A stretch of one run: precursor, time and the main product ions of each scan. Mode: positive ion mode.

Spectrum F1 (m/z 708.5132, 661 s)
major, over 30% | 495.262, 551.326, 552.330, 607.390, 608.393, 663.454, 664.457
moderate, 5 to 30% | 439.198, 496.266, 553.332, 609.394, 665.461
minor, up to 5% | 440.202, 497.271, 708.512

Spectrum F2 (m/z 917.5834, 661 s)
major, over 30% | 579.258, 639.281, 640.286, 885.559, 917.584
moderate, 5 to 30% | 503.242, 521.249, 551.266, 552.270, 565.241, 566.251, 580.265, 581.265, 606.247, 607.253, 608.258, 638.278, 641.289, 799.565, 858.564, 886.560, 887.565

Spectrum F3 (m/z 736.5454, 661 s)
major, over 30% | 74.066
moderate, 5 to 30% | 75.067, 163.989, 605.455, 663.449, 664.461, 669.550, 733.561, 733.650, 734.548
minor, up to 5% | 81.043, 109.076, 229.184, 361.278, 369.341, 383.355, 418.310, 480.303, 551.327, 607.404, 671.568, 695.495

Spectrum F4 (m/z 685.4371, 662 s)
major, over 30% | 685.437

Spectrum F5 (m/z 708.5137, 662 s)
major, over 30% | 495.263, 496.265, 551.328, 552.331, 607.391, 608.395, 663.454, 664.458
moderate, 5 to 30% | 439.199, 553.335, 609.396, 665.461
minor, up to 5% | 440.202, 497.271, 708.516

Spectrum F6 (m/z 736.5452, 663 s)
major, over 30% | 74.067
moderate, 5 to 30% | 124.062, 145.080, 149.110, 163.988, 173.116, 361.264, 383.362, 407.328, 428.371, 480.304, 564.445, 575.526, 605.457, 669.543, 673.570, 695.496, 733.536, 733.610, 734.579, 734.641, 736.546

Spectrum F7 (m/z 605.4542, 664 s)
major, over 30% | 605.455
minor, up to 5% | 321.175, 325.205, 602.560, 603.405, 603.493

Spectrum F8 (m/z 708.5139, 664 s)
major, over 30% | 495.263, 496.266, 551.327, 552.328, 607.391, 608.397, 663.456, 664.461
moderate, 5 to 30% | 439.197, 497.267, 553.336, 609.398, 639.498, 665.457
minor, up to 5% | 124.061, 440.201, 640.509, 706.539

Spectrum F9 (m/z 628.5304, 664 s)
major, over 30% | 626.535
moderate, 5 to 30% | 85.000, 99.016, 133.078, 145.079, 163.055, 177.073, 181.065, 369.225, 563.444, 625.289, 625.482
minor, up to 5% | 163.130, 191.161, 240.226, 297.193, 299.188, 311.218, 339.244, 371.251, 371.283, 567.465

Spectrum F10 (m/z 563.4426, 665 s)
major, over 30% | 307.192, 560.519, 563.442
moderate, 5 to 30% | 159.095, 308.199, 561.398, 561.430, 561.519
minor, up to 5% | 81.042, 107.060, 109.074, 119.060, 145.080, 161.113, 173.115, 197.117, 213.150, 282.271, 309.207, 311.222, 559.518, 561.313

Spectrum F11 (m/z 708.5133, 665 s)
major, over 30% | 495.264, 551.326, 552.329, 607.391, 608.395, 663.454, 664.458
moderate, 5 to 30% | 439.196, 496.262, 609.392, 639.493, 640.500, 665.459
minor, up to 5% | 161.113, 365.158, 497.262, 553.336, 641.515, 705.471, 705.551, 706.529, 706.572

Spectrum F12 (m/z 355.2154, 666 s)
major, over 30% | 355.214
moderate, 5 to 30% | 121.036, 123.014, 147.059, 187.015, 195.093, 295.140, 353.159

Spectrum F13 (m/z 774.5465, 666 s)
major, over 30% | 163.988, 633.522, 731.501, 732.505, 772.575, 774.549
moderate, 5 to 30% | 69.038, 104.080, 120.942, 132.081, 175.130, 269.215, 307.286, 445.270, 463.218, 464.222, 611.537, 634.531, 639.500, 733.503, 771.563, 771.622

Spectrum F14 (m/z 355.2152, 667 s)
major, over 30% | 355.216
moderate, 5 to 30% | 90.949, 353.147
minor, up to 5% | 111.059

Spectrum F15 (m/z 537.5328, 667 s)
major, over 30% | 282.267
moderate, 5 to 30% | 281.284, 283.269, 299.294, 300.298
minor, up to 5% | 284.275, 537.538

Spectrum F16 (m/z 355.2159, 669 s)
major, over 30% | 355.217
moderate, 5 to 30% | 159.096, 223.075, 353.151
minor, up to 5% | 337.163

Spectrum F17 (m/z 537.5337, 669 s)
major, over 30% | 282.267
moderate, 5 to 30% | 281.282, 283.271, 299.294
minor, up to 5% | 280.255, 284.278, 300.301, 537.527

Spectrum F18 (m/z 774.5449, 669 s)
major, over 30% | 163.988, 633.524, 731.499, 732.502, 772.573, 774.549
moderate, 5 to 30% | 104.080, 120.943, 132.079, 184.055, 203.164, 307.288, 308.290, 414.264, 461.336, 463.221, 611.543, 634.522, 733.509, 771.567, 771.615
minor, up to 5% | 464.224

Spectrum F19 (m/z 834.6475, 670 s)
major, over 30% | 834.647
minor, up to 5% | 831.615

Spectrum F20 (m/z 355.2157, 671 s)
major, over 30% | 355.215
moderate, 5 to 30% | 101.043, 297.142, 353.161
minor, up to 5% | 121.079, 187.016, 217.059, 299.156

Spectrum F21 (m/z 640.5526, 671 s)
major, over 30% | 638.535, 640.552
moderate, 5 to 30% | 85.000, 195.157, 297.195
minor, up to 5% | 95.059, 99.018, 117.031, 137.109, 144.079, 171.045, 175.127, 177.145, 193.139, 267.253, 295.177, 298.200, 310.299, 327.331, 356.265, 593.596, 637.509

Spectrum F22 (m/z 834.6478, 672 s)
major, over 30% | 834.647

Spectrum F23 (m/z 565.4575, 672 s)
major, over 30% | 309.208, 565.458
moderate, 5 to 30% | 145.080, 307.194, 310.211, 563.453
minor, up to 5% | 95.058, 105.043, 119.059, 121.075, 131.061, 147.095, 149.112, 157.080, 159.096, 171.094, 173.112, 175.129, 187.129, 308.197, 310.301, 311.215

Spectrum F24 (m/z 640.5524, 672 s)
major, over 30% | 297.195, 640.553
moderate, 5 to 30% | 84.999, 109.075, 195.156, 285.265, 295.179, 637.515, 638.537
minor, up to 5% | 97.074, 99.017, 139.088, 144.082, 151.126, 175.129, 177.145, 298.197, 323.218, 356.276, 357.233, 383.358, 637.635

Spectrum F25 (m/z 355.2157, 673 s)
major, over 30% | 355.215
moderate, 5 to 30% | 109.074, 181.069, 217.139, 353.145, 353.207

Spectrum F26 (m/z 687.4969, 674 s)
major, over 30% | 279.108, 685.437, 687.498
moderate, 5 to 30% | 280.111
minor, up to 5% | 626.545

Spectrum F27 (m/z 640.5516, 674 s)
major, over 30% | 640.550
moderate, 5 to 30% | 84.999, 99.018, 144.081, 195.156, 261.095, 295.181, 297.193, 638.537
minor, up to 5% | 79.025, 109.075, 123.093, 147.093, 149.113, 157.028, 177.144, 267.258, 298.200, 325.200, 356.272, 637.343, 637.508

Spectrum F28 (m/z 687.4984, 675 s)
major, over 30% | 279.108, 687.498
moderate, 5 to 30% | 280.111, 685.436
minor, up to 5% | 684.596

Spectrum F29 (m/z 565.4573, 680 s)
major, over 30% | 565.457
moderate, 5 to 30% | 264.257, 307.194, 309.208, 563.439
minor, up to 5% | 91.026, 105.044, 107.059, 109.075, 111.091, 119.060, 121.075, 145.079, 147.093, 149.112, 252.256, 265.256, 282.268, 310.213, 310.299, 562.395, 563.371

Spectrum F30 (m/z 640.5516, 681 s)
major, over 30% | 638.537, 640.551
moderate, 5 to 30% | 85.000, 99.017, 177.143, 195.157, 297.196, 355.215, 383.361
minor, up to 5% | 95.056, 97.072, 109.077, 117.029, 144.080, 157.026, 161.115, 295.180, 298.196, 311.287, 356.227, 637.515, 637.609

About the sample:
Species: Sarcophyton glaucum
MS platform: maXis
Preparation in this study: Dried coral extracted with dichloromethane-methanol (1:1); reverse phase C18 LC, ESI positive, maXis QTOF; technical replicates and duplicate injections; internal standard added.
Run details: strain: S. glaucum clade D; setting: Neco Channel; extract: dichloromethane-methanol (1:1); material: soft coral crude extract; latitude and longitude as deposited: 7.21 N, 134.38 E; method: C18 reverse phase, ESI positive, maXis
Dataset: Sarcophyton coral samples from Palau
Accession: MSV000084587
